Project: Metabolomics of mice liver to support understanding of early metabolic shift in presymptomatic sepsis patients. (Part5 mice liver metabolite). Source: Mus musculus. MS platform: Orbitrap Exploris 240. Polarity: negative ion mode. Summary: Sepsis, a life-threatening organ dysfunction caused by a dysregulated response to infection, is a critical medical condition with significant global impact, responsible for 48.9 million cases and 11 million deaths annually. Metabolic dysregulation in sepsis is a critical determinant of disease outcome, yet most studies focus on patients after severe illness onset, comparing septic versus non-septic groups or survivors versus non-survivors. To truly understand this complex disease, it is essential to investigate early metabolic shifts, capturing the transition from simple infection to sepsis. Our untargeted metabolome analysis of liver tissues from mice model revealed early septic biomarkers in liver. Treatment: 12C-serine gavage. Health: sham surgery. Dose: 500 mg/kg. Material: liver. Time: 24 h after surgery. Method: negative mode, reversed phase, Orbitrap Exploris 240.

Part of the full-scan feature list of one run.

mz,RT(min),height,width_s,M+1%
427.938,4.61,6.2e4,3,-
487.909,4.61,6.0e4,4,-
466.206,4.61,5.9e4,3,-
229.039,4.61,5.9e4,3,-
437.967,4.61,5.6e4,4,-
201.071,4.61,4.8e4,3,-
130.944,4.61,4.6e4,3,-
392.930,4.61,4.6e4,3,-
426.910,4.61,4.6e4,3,-
488.918,4.62,1.8e5,3,-
331.036,4.62,1.3e5,3,-
332.959,4.62,9.3e4,3,-
455.972,4.62,6.5e4,3,-
360.141,4.62,6.5e4,3,-
442.912,4.62,5.0e4,3,-
134.865,4.63,3.3e5,27,-
102.949,4.63,3.3e5,4,-
136.863,4.63,1.5e5,27,-
275.089,4.63,1.4e5,3,-
375.961,4.63,7.8e4,4,-
445.943,4.63,6.1e4,4,-
103.040,4.64,1.8e5,4,-
276.102,4.66,1.9e5,3,-
102.949,4.67,3.2e5,4,-
336.168,4.67,9.7e4,3,-
440.038,4.67,8.0e4,3,-
345.039,4.67,6.7e4,3,-
344.031,4.67,5.8e4,3,-
403.068,4.68,3.3e5,3,16
393.040,4.68,2.7e5,2,-
358.071,4.68,1.7e5,3,-
385.008,4.68,1.2e5,2,-
493.242,4.68,1.2e5,2,-
360.071,4.68,9.9e4,3,-
504.001,4.68,5.7e4,3,-
304.869,4.69,1.6e5,102,-
511.793,4.69,9.6e4,25,-
236.930,4.69,7.7e4,25,-
133.907,4.69,6.5e4,14,-
245.060,4.70,9.0e4,3,-
